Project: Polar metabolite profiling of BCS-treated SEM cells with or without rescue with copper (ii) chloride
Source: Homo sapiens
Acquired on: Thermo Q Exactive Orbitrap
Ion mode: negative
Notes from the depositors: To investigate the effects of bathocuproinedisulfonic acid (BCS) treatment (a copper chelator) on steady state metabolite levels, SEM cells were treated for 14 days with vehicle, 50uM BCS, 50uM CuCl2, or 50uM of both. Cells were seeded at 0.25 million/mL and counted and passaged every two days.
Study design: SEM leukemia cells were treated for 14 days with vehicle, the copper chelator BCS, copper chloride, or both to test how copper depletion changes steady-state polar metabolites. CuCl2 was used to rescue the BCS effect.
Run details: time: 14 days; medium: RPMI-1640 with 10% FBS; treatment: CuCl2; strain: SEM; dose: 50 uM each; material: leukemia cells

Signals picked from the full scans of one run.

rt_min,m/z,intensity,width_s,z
0.33,138.020,4.5e5,25,-
0.33,394.976,1.3e5,21,-
0.35,89.024,5.8e5,14,-
0.47,81.046,5.7e5,8,-
0.47,89.024,5.3e5,7,-
0.56,93.019,1.3e5,24,-
0.58,81.046,5.6e5,8,-
0.65,89.024,5.3e5,10,-
0.81,89.024,5.5e5,7,-
1.18,89.024,6.3e5,27,-
1.18,93.019,1.3e5,20,-
1.46,101.061,4.2e5,8,-
1.51,81.046,5.7e5,30,-
1.56,93.019,1.2e5,17,-
1.71,647.250,1.9e5,6,1
1.71,675.284,1.2e5,5,1
1.71,865.510,5.0e5,8,1
1.71,534.302,4.7e5,7,1
1.71,819.523,4.0e5,8,1
1.71,465.305,3.2e5,5,-
1.71,773.539,2.7e5,6,-
1.71,619.219,2.3e5,6,1
1.71,591.185,1.1e5,3,-
1.73,484.305,1.6e6,7,1
1.73,456.275,2.5e5,5,-
1.74,747.521,1.2e6,9,-
1.74,911.571,7.7e5,7,1
1.74,775.555,5.6e5,9,-
1.74,98.398,3.9e5,6,-
1.74,187.098,3.3e5,7,-
1.74,409.263,1.8e5,4,-
1.74,595.387,1.5e5,4,2
1.76,883.541,2.1e6,7,1
1.76,339.200,2.0e6,6,1
1.76,836.551,1.9e6,9,1
1.76,863.572,1.5e6,9,1
1.76,861.557,1.3e6,9,1
1.76,786.535,1.0e6,6,1
1.76,760.519,8.8e5,6,-
1.76,812.549,7.3e5,6,1
1.76,909.555,6.1e5,7,-
1.76,810.534,5.4e5,7,-
1.76,393.769,5.2e5,6,-
1.76,434.309,5.0e5,6,-
1.76,913.584,4.6e5,9,-
1.76,473.282,4.5e5,6,-
1.76,859.541,4.2e5,6,-
1.76,857.524,3.7e5,6,-
1.78,298.943,1.5e6,5,-
1.78,626.274,8.7e5,6,1
1.78,344.979,2.9e5,4,-
1.78,281.249,1.2e6,9,-
1.78,750.550,1.1e6,17,-
1.78,735.176,8.9e5,6,-
1.78,774.549,8.2e5,7,-
1.78,265.148,7.6e5,6,-
1.78,721.161,6.9e5,7,-
1.78,776.562,5.2e5,9,-
1.78,746.516,4.8e5,4,-
1.78,749.193,4.7e5,6,-
1.78,282.280,2.9e5,4,-
1.80,312.291,1.1e6,9,-
1.80,269.248,9.6e5,10,-
1.80,279.233,2.9e5,3,-
1.81,766.545,1.5e6,16,1
1.81,284.259,1.3e6,10,-
1.81,748.532,1.0e6,10,1
1.81,764.530,9.2e5,7,1
1.81,294.982,4.2e5,5,-
1.83,383.000,9.9e5,9,-
1.83,447.135,2.0e6,8,-
1.83,391.024,2.0e6,9,1
1.83,227.202,1.6e6,10,-
1.83,426.989,1.5e6,7,-
1.83,422.759,1.4e6,5,-
1.83,378.806,1.3e6,5,-
1.83,365.991,1.1e6,12,-
1.83,366.983,1.1e6,10,-
1.83,257.990,1.0e6,6,-
1.83,742.542,9.7e5,12,-
1.83,363.978,9.7e5,7,-
1.83,94.226,8.6e5,6,-
1.83,316.011,8.5e5,3,-
1.83,241.217,8.2e5,10,-
1.83,375.450,6.5e5,7,-
1.83,427.253,6.5e5,9,-
1.83,289.024,5.6e5,7,-
1.83,229.017,5.5e5,7,-
1.83,289.980,4.8e5,7,-
1.85,265.029,2.0e6,10,-
1.85,337.012,1.3e6,8,-
1.85,305.019,9.4e5,9,-
1.85,288.016,3.8e5,10,-
1.86,259.985,2.1e6,14,-
1.86,847.597,1.6e6,22,-
1.86,334.001,1.2e6,5,-
1.86,151.981,1.2e6,9,-
1.86,105.751,1.2e6,10,-
1.86,94.753,1.1e6,12,-
1.86,832.989,9.8e5,6,-
1.86,420.033,9.1e5,10,-
1.86,154.996,8.6e5,6,-
1.86,210.041,8.3e5,15,-
1.86,122.991,8.2e5,12,-
1.86,94.113,7.3e5,6,-
1.86,892.576,7.2e5,9,-
1.86,866.562,5.1e5,12,-
1.86,230.994,4.6e5,7,-
1.86,336.328,4.1e5,7,-
1.86,168.984,3.4e5,6,-
1.88,290.990,8.4e5,10,-
1.88,382.615,5.7e5,9,-
1.88,698.009,4.8e5,4,-
1.88,418.807,4.3e5,9,-
1.88,224.002,2.1e6,12,-
1.88,792.545,2.0e6,15,-
1.88,379.027,1.9e6,7,-
1.88,212.002,1.6e6,10,-
1.88,168.966,1.5e6,10,-
1.88,818.560,1.5e6,13,-
1.88,123.999,1.4e6,13,-
1.88,185.969,1.2e6,12,-
1.88,179.017,1.1e6,10,-
1.88,318.998,8.8e5,9,-
1.88,297.244,7.7e5,5,-
1.88,485.992,7.0e5,8,-
1.88,868.577,6.9e5,17,-
1.88,815.032,6.7e5,7,-
1.88,94.226,6.7e5,6,-
1.88,870.593,6.5e5,22,-
1.88,722.517,6.2e5,15,-
1.88,794.557,5.2e5,12,-
1.88,321.002,4.7e5,5,-
1.88,213.186,4.4e5,10,-
1.88,277.975,3.7e5,7,-
1.88,229.986,3.3e5,8,-
1.88,248.080,2.8e5,9,-
1.91,422.766,1.1e6,3,-
1.91,378.811,9.4e5,3,-
1.91,223.028,7.0e5,13,-
1.91,844.578,6.9e5,13,-
1.91,423.239,5.6e5,10,-
1.91,379.213,5.5e5,13,-
1.91,506.978,4.5e5,13,-
1.91,269.212,3.5e5,5,-
1.92,299.202,1.1e6,9,1
1.92,339.254,8.4e5,9,-
1.92,235.170,4.1e5,10,-
1.92,311.223,3.0e5,8,-
1.93,848.609,2.1e6,32,1
1.93,456.973,1.8e6,10,1
1.93,393.022,1.8e6,7,1
1.93,269.139,1.1e6,5,1
1.93,239.060,8.6e5,12,-
1.93,205.160,5.3e5,21,-
1.93,552.272,5.0e5,7,-
1.93,273.478,4.8e5,5,-
1.93,181.992,4.4e5,13,-
1.93,313.239,3.7e5,6,-
1.93,894.591,3.7e5,12,-
1.93,154.985,3.5e5,7,-
1.93,271.228,3.3e5,5,-
1.93,257.981,3.3e5,6,-
1.93,236.484,3.2e5,10,-
1.93,655.308,2.2e5,4,-
1.93,673.484,2.2e5,9,-
1.95,639.902,9.7e5,10,-
1.95,551.958,9.6e5,9,1
1.95,335.223,5.0e5,11,-
1.95,682.016,3.1e5,3,-
1.95,258.008,1.8e6,6,-
1.95,349.978,1.5e6,9,-
1.95,313.181,1.2e6,9,1
1.95,793.548,1.1e6,16,-
1.95,185.155,9.4e5,12,-
1.95,744.558,9.3e5,35,1
1.95,819.563,7.1e5,13,-
1.95,764.569,6.5e5,15,-
1.95,193.008,6.5e5,12,-
1.95,503.973,5.3e5,10,1
1.95,505.187,5.1e5,10,-
1.95,354.102,4.5e5,7,-
1.95,301.218,4.3e5,7,-
1.95,338.107,4.0e5,6,-
1.95,872.607,3.9e5,19,-
1.95,278.983,3.5e5,4,-
1.95,307.155,3.3e5,18,-
1.95,247.170,3.2e5,3,-
1.95,307.192,3.2e5,3,-
1.95,842.562,3.1e5,13,-
1.95,321.207,3.0e5,9,-
1.95,335.187,2.9e5,11,-
1.95,751.554,2.7e5,22,-
1.95,526.257,2.6e5,6,-
1.95,315.254,2.5e5,3,-
1.95,221.155,2.4e5,7,-
1.95,402.021,2.3e5,6,-
1.95,506.288,1.5e5,6,-
1.95,265.181,1.4e5,4,-
1.95,323.000,1.2e5,4,-
